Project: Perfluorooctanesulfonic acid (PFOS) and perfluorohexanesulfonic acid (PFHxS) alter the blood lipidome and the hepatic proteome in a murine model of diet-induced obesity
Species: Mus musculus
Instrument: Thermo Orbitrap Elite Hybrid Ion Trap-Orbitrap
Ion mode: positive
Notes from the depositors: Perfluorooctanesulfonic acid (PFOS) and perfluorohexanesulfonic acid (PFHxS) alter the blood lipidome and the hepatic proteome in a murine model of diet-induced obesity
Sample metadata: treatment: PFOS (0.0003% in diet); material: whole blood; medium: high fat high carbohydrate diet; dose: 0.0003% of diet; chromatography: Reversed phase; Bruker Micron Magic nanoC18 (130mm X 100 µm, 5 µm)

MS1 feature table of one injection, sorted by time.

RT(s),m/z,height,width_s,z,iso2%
2362,463.266,2.4e3,11,-,-
2362,383.128,1.8e3,14,-,-
2362,785.164,1.1e3,150,-,-
2362,354.644,1.0e3,44,-,-
2362,355.368,1.0e3,26,-,-
2365,419.240,6.4e3,14,1,-
2365,375.214,4.7e3,14,-,-
2365,355.481,1.2e3,42,-,-
2365,354.586,1.1e3,59,-,-
2365,355.408,1.1e3,31,-,-
2367,355.468,1.8e3,61,-,-
2367,354.742,1.2e3,14,-,-
2367,354.776,1.2e3,27,-,-
2367,427.305,9.8e2,14,-,-
2367,632.189,7.4e2,30,-,-
2369,389.112,1.2e4,17,1,17
2369,741.193,6.2e3,179,1,-
2369,461.951,3.4e3,280,-,-
2369,354.651,1.1e3,40,-,-
2369,354.685,9.9e2,56,-,-
2374,354.705,1.3e3,21,-,-
2374,414.057,8.6e2,60,-,-
2376,383.204,4.6e3,9,-,-
2376,355.333,1.6e3,64,-,-
2376,566.053,1.1e3,237,-,-
2376,354.750,9.9e2,24,-,-
2376,811.668,8.8e2,22,-,-
2376,533.114,7.4e2,45,-,-
2379,354.792,1.3e3,28,-,-
2379,639.105,1.1e3,36,-,-
2379,354.804,1.0e3,27,-,-
2379,557.172,8.7e2,47,-,-
2383,419.038,1.0e3,148,-,-
2383,398.078,9.0e2,40,-,-
2383,611.167,7.9e2,25,-,-
2383,931.203,7.4e2,17,-,-
2384,411.123,9.5e2,14,-,-
2384,1222.345,8.5e2,36,-,-
2384,681.134,8.0e2,83,-,-
2384,670.174,7.5e2,10,-,-
